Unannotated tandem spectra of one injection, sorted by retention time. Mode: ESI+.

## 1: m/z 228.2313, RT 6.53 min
228.228 100
211.168 11
211.104 16
204.935 15
200.975 13
195.990 13
193.093 24
186.103 22
175.956 18
163.153 23
151.105 20
150.134 10
144.061 26
133.097 15
125.058 11
121.104 16
121.069 24
112.048 22
109.101 22
102.087 20
97.102 18
88.078 22

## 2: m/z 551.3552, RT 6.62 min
551.355 100
549.385 3
549.354 3
549.334 2
549.324 2
548.919 2
535.397 2
532.323 2
531.369 2
465.236 4
461.258 2
425.214 3
361.242 2
320.745 2
287.144 3
177.104 3
171.106 2
165.086 2
147.117 3
144.077 3
117.093 2
93.068 2

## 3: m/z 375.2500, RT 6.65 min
375.249 100
373.226 12
356.171 13
355.290 10
355.200 12
353.362 10
344.706 13
340.287 13
339.243 11
327.178 11
326.337 11
321.208 10
263.083 16
237.149 14
227.040 10
221.181 13
199.095 13
175.137 14
133.090 11
125.131 11
111.114 12
108.951 10

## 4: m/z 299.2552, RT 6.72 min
299.256 100
284.183 13
280.229 28
262.181 14
257.116 15
253.226 15
245.228 18
234.229 17
233.225 15
222.193 18
183.029 13
179.134 14
173.135 21
157.118 20
153.159 13
151.104 14
150.131 13
135.125 14
129.100 13
121.106 16
109.103 15
95.084 20

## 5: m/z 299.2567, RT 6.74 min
299.254 100
282.254 29
279.236 37
257.243 36
245.220 47
234.231 39
212.876 25
203.177 24
181.162 23
179.176 25
169.146 27
139.108 31
137.159 24
127.110 23
114.088 24
111.118 24
108.860 28
99.081 29
97.100 32
88.076 32
84.093 30
83.084 25

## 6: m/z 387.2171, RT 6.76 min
387.214 33
385.431 13
385.292 23
383.905 12
311.299 12
291.166 20
283.260 11
272.261 15
254.249 12
229.196 11
184.074 15
163.138 12
151.102 16
150.997 11
150.974 11
149.993 14
148.988 100
146.089 14
122.106 16
120.065 13
119.032 14
107.084 12

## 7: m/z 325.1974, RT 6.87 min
325.198 100
315.031 4
313.678 3
310.332 2
309.194 2
308.262 3
307.143 2
286.356 3
282.303 3
279.226 3
271.035 3
269.168 3
263.202 3
243.150 3
212.024 2
182.070 2
161.131 2
118.086 3
109.097 3
107.086 3
90.054 3
76.041 3

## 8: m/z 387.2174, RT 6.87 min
387.222 42
385.377 23
385.291 52
379.249 24
351.280 20
331.304 17
327.210 16
325.324 20
324.323 17
265.245 16
241.145 20
238.234 19
227.067 23
216.175 17
215.164 18
157.089 20
150.985 17
149.022 24
148.985 100
129.055 20
113.880 18
109.099 17

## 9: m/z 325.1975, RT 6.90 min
325.195 100
309.240 25
305.226 31
299.244 25
292.205 25
291.265 32
290.089 26
289.179 29
283.286 26
235.209 26
189.100 41
184.107 31
176.043 23
170.016 33
149.144 34
141.129 24
125.100 32
123.118 30
120.115 30
109.097 30
101.055 29
97.102 31

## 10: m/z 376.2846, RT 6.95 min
376.279 62
374.223 42
355.259 49
341.262 75
336.232 55
333.289 42
296.278 52
295.258 82
263.234 53
236.154 55
217.201 50
215.123 43
195.125 58
189.163 46
188.082 42
151.136 41
135.118 49
133.083 100
131.082 46
125.102 46
123.080 51
95.099 52

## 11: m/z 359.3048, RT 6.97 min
359.304 100
357.259 19
316.291 18
299.329 15
299.275 33
268.302 18
215.179 16
187.142 17
177.165 24
175.152 17
166.153 15
163.143 18
163.070 16
161.133 17
147.121 14
142.087 16
135.111 17
133.044 18
121.111 14
109.103 38
106.050 27
89.055 17

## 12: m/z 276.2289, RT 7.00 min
276.229 100
259.039 27
249.963 19
241.132 18
203.854 24
203.021 18
193.126 22
179.078 11
146.110 16
123.078 23
107.075 28
95.048 20
85.098 23

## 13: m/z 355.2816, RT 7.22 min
355.279 100
335.267 9
331.305 16
313.294 9
306.739 9
263.238 27
245.225 16
223.181 8
221.225 8
213.204 9
203.829 9
203.143 9
183.115 9
181.098 8
163.872 8
150.140 11
142.132 9
141.110 9
117.073 8
111.122 11
97.081 9
95.019 11

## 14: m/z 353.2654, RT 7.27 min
353.267 100
349.316 18
332.298 25
331.300 34
331.215 18
329.172 20
323.692 21
314.302 17
313.734 18
313.285 30
311.158 19
295.279 33
249.002 18
245.245 19
196.104 17
195.096 31
185.008 18
165.045 24
99.062 17
97.061 19
90.056 17
83.017 16

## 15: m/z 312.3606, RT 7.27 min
312.362 100
297.258 10
295.288 8
293.273 8
277.213 8
263.909 11
241.089 7
213.183 8
198.187 8
193.198 9
185.143 10
181.159 9
177.131 8
172.132 9
165.124 8
161.096 18
150.058 7
149.132 9
149.059 16
107.098 8
93.091 8
81.072 9

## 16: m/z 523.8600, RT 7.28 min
523.868 44
521.405 88
521.340 100
516.346 56
515.344 72
405.303 42
395.220 52
327.303 41
321.195 41
317.221 47
252.032 46
242.217 41
187.023 45
175.171 48
170.158 47
159.115 41
149.061 48
133.083 56
107.088 48
101.053 43
89.061 83
87.040 51

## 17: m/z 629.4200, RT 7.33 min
629.424 100
627.414 7
627.329 8
586.386 9
561.363 7
540.549 7
485.252 7
441.301 6
399.201 7
383.299 8
324.214 7
299.190 7
263.128 7
255.227 8
243.154 6
239.127 7
217.169 6
190.807 6
172.103 6
159.131 6
134.088 6
133.086 10

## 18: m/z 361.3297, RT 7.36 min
361.329 38
359.197 27
321.243 15
315.186 17
311.183 16
268.303 19
268.173 18
229.063 17
207.229 17
169.040 17
153.154 14
152.098 15
151.095 100
141.161 18
133.106 13
133.088 22
117.056 19
113.139 22
95.087 20
89.059 33
85.108 20
80.055 16

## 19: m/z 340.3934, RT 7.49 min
340.392 100
330.682 3
321.208 2
300.359 2
276.323 2
265.248 2
251.232 2
247.243 2
235.162 2
224.043 2
199.985 2
179.177 2
177.123 2
169.873 2
161.017 2
153.049 2
152.044 2
121.080 2
109.101 2
107.088 4
97.100 2
95.093 2

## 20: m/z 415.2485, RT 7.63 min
415.248 54
413.325 15
413.199 14
335.289 13
307.257 13
259.186 18
255.195 17
249.247 13
241.256 15
213.166 14
168.067 13
161.098 17
155.146 15
150.982 23
149.134 18
148.988 100
125.131 18
123.109 16
121.104 14
109.099 15
97.112 16
95.083 15

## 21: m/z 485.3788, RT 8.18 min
485.375 100
483.345 83
482.413 27
371.236 39
366.401 36
337.753 28
316.143 26
301.210 26
297.197 26
239.246 32
231.188 26
214.155 93
197.107 29
175.152 27
175.128 26
174.163 40
173.148 42
117.087 36
116.116 49
116.069 26
115.109 28
81.030 71

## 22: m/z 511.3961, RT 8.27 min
511.398 100
509.654 38
509.372 35
509.365 35
509.344 45
495.327 28
494.449 25
443.341 25
341.670 32
303.232 28
260.952 27
256.269 25
245.230 25
237.115 25
233.155 24
213.136 30
177.114 36
172.112 39
166.088 26
137.026 30
130.125 28
97.029 25

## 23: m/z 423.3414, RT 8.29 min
423.343 100
421.313 27
421.194 11
421.031 11
322.305 12
287.096 11
269.235 10
247.202 11
227.178 15
215.178 12
204.118 12
187.146 13
177.160 19
175.148 11
175.113 12
159.118 19
149.129 22
141.091 13
107.086 10
95.095 11
93.070 13
87.046 13

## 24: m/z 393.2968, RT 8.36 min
393.295 100
391.352 9
391.211 9
376.266 10
374.337 11
368.933 12
353.280 14
350.293 10
350.066 13
349.881 13
319.276 9
298.275 13
295.996 11
261.261 9
235.221 14
172.116 12
159.040 12
151.146 10
150.024 10
113.134 16
93.074 15
85.097 11

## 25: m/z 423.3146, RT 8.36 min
423.319 100
421.308 14
407.359 10
402.274 11
397.210 11
395.229 13
379.199 15
377.207 17
295.073 11
239.149 10
233.231 10
203.179 17
183.061 11
179.153 10
177.011 13
173.016 13
145.102 19
137.164 11
119.084 18
115.973 11
112.989 10
95.095 10

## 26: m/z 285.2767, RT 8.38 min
285.273 100
281.906 38
281.279 26
281.042 44
279.903 38
278.034 31
269.160 44
261.897 22
243.143 42
238.874 40
233.890 21
231.153 23
215.150 43
210.876 25
204.994 30
203.965 26
194.865 41
149.129 34
127.980 33
122.103 24
114.985 28
111.078 35

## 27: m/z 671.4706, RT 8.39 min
671.465 55
669.561 27
669.461 64
668.582 37
668.485 45
667.480 27
654.450 30
653.463 45
599.918 25
599.395 30
544.345 26
483.367 54
415.236 51
398.229 37
397.225 69
342.200 25
310.289 25
303.221 26
227.125 100
125.089 28
121.106 26
97.099 36

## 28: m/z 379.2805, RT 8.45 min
379.282 100
377.304 35
377.227 23
364.318 24
362.251 19
281.282 19
240.984 18
236.991 48
215.193 18
207.089 18
206.151 20
188.963 24
184.954 26
180.109 19
178.960 37
176.972 30
159.984 18
145.115 22
142.075 19
138.045 31
136.975 19
133.090 23

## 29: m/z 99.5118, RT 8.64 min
99.512 100
97.989 48
74.932 40

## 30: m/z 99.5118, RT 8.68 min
99.510 100
98.006 42
96.904 44
88.007 71

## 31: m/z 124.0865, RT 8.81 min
124.087 100
81.069 5

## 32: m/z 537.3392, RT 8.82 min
537.339 100
535.396 42
522.488 28
518.515 18
473.274 18
455.261 23
449.285 25
427.271 20
344.263 17
337.298 17
287.086 16
266.245 17
264.193 16
246.818 17
220.994 16
195.103 17
151.114 19
117.095 19
113.022 17
110.112 18
107.082 23
102.127 19

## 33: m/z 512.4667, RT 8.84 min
512.466 100
510.863 8
510.569 10
510.380 8
509.807 6
492.311 7
441.301 10
410.460 9
378.042 7
340.107 6
337.816 7
272.966 7
267.275 6
206.094 8
205.051 6
173.083 6
169.089 6
147.078 6
141.051 6
129.048 6
124.110 32
107.088 7

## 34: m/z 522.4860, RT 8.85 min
520.596 50
520.408 53
520.285 39
519.409 48
504.467 100
456.297 50
324.297 41
323.331 40
299.151 52
283.293 42
280.246 41
278.071 39
256.268 37
235.154 50
224.249 38
212.954 42
123.118 39
119.087 37
110.106 36
105.071 37
101.066 46
89.060 39

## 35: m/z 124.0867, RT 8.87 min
124.087 100
89.040 4

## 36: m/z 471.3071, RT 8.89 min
471.307 100
469.380 30
467.353 12
465.695 16
407.300 13
391.962 12
338.335 12
315.183 12
283.253 12
270.240 14
245.084 18
235.016 12
229.160 12
227.924 12
213.047 15
181.082 15
129.047 13
121.097 12
115.075 19
109.103 11
86.103 13
80.057 11

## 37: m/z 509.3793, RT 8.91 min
509.379 100
507.443 8
507.261 5
494.436 8
492.443 6
473.453 5
441.293 10
382.290 6
308.160 5
285.267 7
283.176 5
227.205 15
217.119 6
203.046 6
175.108 6
171.137 10
161.133 8
158.074 6
140.140 6
128.115 6
111.130 6
81.072 6

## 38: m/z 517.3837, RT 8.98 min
517.386 100
515.357 20
501.233 20
499.783 25
499.397 21
499.259 23
477.304 28
337.279 20
337.162 43
287.264 22
253.248 24
235.121 20
234.146 18
233.115 96
195.073 19
163.074 20
135.113 20
133.060 19
111.121 31
103.053 24
101.067 36
95.081 21

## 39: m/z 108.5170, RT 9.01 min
98.015 100

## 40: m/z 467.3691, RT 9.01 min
467.368 100
465.365 43
465.159 21
452.334 28
451.368 25
439.352 23
429.372 54
401.269 22
275.151 21
272.936 25
245.187 27
194.119 22
172.116 21
156.183 21
147.119 24
137.066 24
135.113 34
128.149 25
125.093 28
123.078 24
112.081 20
109.096 23

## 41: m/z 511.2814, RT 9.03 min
511.282 11
509.423 12
509.377 24
509.298 8
508.819 9
489.804 21
463.286 8
442.312 9
400.378 10
381.307 10
323.152 9
262.301 8
262.258 10
261.254 8
257.209 9
246.793 8
221.151 9
161.140 9
144.938 9
142.937 100
129.062 8
101.061 10

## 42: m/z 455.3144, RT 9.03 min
455.314 100
453.438 12
453.347 24
453.249 12
452.517 13
437.338 13
435.372 29
435.233 11
386.995 11
329.183 12
278.208 14
237.228 11
235.193 10
235.169 12
226.232 11
177.168 14
175.127 11
175.021 14
123.041 16
121.101 11
112.071 13
95.048 17

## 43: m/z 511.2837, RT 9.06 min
509.584 31
509.389 14
509.330 38
508.580 16
436.225 13
295.142 11
282.280 12
264.266 18
262.254 12
260.824 15
257.164 14
254.246 14
229.849 12
186.119 15
175.116 13
166.086 17
162.940 12
160.950 13
153.093 16
142.937 100
124.088 12
111.078 14

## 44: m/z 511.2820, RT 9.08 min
511.278 21
509.602 12
509.569 13
509.400 12
509.367 12
509.210 13
508.363 11
489.804 12
471.799 11
415.308 11
308.245 11
257.243 12
247.215 12
208.221 15
177.163 11
158.973 11
151.146 11
144.936 19
142.939 100
95.081 11
85.987 11
78.079 12

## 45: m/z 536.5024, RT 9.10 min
536.507 50
534.375 23
533.448 26
453.792 23
308.296 21
299.337 19
298.269 21
281.273 29
280.260 100
266.246 21
262.239 19
254.152 22
230.224 19
213.018 25
200.106 25
193.157 20
188.112 20
184.136 21
170.125 22
99.116 21
95.087 21
94.074 19

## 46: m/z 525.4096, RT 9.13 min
525.409 100
523.820 8
523.520 7
523.388 14
509.484 10
508.457 11
491.504 9
454.558 8
343.323 8
330.863 7
285.116 8
264.267 10
237.240 7
236.238 12
211.203 7
189.092 8
173.128 8
169.182 7
158.910 7
135.047 7
97.100 8
91.058 11

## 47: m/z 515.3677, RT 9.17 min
515.369 100
513.444 5
500.468 5
472.092 4
461.454 6
444.778 4
419.169 4
408.802 5
353.253 4
308.733 5
288.172 4
287.166 8
273.111 4
262.148 4
239.201 5
233.113 4
231.047 4
215.109 5
161.150 5
142.936 5
116.058 4
85.096 5

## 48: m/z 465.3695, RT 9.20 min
465.372 100
463.370 19
463.312 15
449.396 20
445.289 14
421.361 13
421.332 15
369.383 12
316.677 14
296.334 15
244.285 12
226.214 13
214.255 14
185.078 17
184.886 14
173.075 15
161.135 15
137.096 18
114.092 14
109.101 15
107.090 16
88.106 19

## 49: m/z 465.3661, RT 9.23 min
465.369 100
463.358 20
462.350 20
461.970 18
450.350 15
447.410 19
445.369 15
385.370 15
351.272 14
333.355 21
319.318 15
296.338 16
291.003 25
265.221 16
256.291 14
226.958 15
214.258 17
177.086 18
161.140 20
121.101 34
98.986 26
85.102 17

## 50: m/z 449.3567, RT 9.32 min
449.359 100
447.355 16
447.299 8
447.200 7
428.327 6
409.309 8
395.662 9
391.218 8
377.083 6
324.869 7
307.198 7
289.185 10
256.963 9
226.947 7
226.217 10
167.029 8
150.027 8
149.023 15
128.149 8
121.025 8
108.991 6
85.098 11

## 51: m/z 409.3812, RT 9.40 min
409.377 100
391.356 13
367.333 13
325.296 12
271.235 18
257.227 12
245.228 25
215.182 14
203.178 27
164.150 18
159.117 31
149.168 14
149.133 20
135.115 17
133.100 15
123.114 19
121.102 28
111.116 20
109.099 22
97.104 12
95.085 16
81.068 13

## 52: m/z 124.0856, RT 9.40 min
124.087 100
120.069 2

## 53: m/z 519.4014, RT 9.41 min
519.402 100
517.778 8
517.453 14
517.380 16
516.392 8
504.459 15
378.266 9
364.255 9
264.164 32
263.161 87
250.243 9
248.119 8
241.188 10
239.167 9
228.033 8
226.983 9
191.101 12
187.154 10
175.118 9
171.139 8
113.094 8
101.059 9

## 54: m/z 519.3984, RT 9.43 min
519.404 100
517.378 17
517.285 19
517.230 20
507.337 16
497.795 21
446.331 16
366.334 24
356.305 15
355.289 17
349.233 17
330.115 16
264.167 22
263.202 17
263.158 46
250.254 30
250.133 17
241.046 16
230.121 15
161.146 21
127.123 16
121.097 21

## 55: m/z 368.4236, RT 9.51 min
368.425 100
366.238 8
366.204 11
366.143 7
359.193 6
354.383 7
325.321 9
324.332 8
318.839 6
295.121 7
285.243 7
279.279 6
243.208 8
234.886 7
232.049 9
229.112 9
226.038 9
209.053 9
206.997 10
184.917 6
172.968 8
151.068 8

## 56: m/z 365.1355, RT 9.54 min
365.134 100
363.199 32
363.166 30
346.224 38
345.123 25
319.276 28
314.714 28
305.167 21
285.284 28
279.243 33
252.886 22
243.100 26
239.238 21
238.750 30
226.993 41
226.947 48
225.133 32
206.977 27
195.112 34
162.023 34
123.121 28
109.991 26

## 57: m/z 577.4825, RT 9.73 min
575.863 37
575.502 51
575.462 100
575.406 79
574.434 35
545.491 33
504.948 47
496.301 31
460.148 39
421.663 34
397.241 31
386.804 31
379.260 34
371.208 31
299.236 32
231.198 31
215.164 33
199.159 40
167.061 31
147.112 42
130.173 34
130.155 32

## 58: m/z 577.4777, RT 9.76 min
577.477 100
575.704 23
575.539 17
575.466 30
575.380 18
574.450 17
572.800 20
557.390 16
481.564 21
459.419 23
439.191 19
343.908 17
306.710 17
301.200 17
295.312 19
263.199 25
255.166 17
239.023 17
164.915 18
135.121 22
123.041 24
117.099 16

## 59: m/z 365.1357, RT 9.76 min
365.132 100
348.283 19
347.286 11
346.312 20
314.026 20
280.140 16
277.835 15
250.146 11
249.929 18
249.784 30
243.109 25
226.955 36
221.098 8
206.971 24
157.118 16
90.975 19

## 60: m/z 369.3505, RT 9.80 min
369.349 100
367.235 30
324.321 31
287.265 29
243.258 26
231.949 27
229.195 34
215.182 34
204.022 25
195.993 27
189.166 31
187.154 31
184.074 24
179.172 33
162.129 26
161.122 28
145.103 26
141.841 24
139.148 25
133.106 24
97.116 26
96.086 27

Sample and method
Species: Homo sapiens
MS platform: maXis
Extract: ethanol-water (1:1)
Material: skin swab, middle finger
Clinical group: healthy
Method: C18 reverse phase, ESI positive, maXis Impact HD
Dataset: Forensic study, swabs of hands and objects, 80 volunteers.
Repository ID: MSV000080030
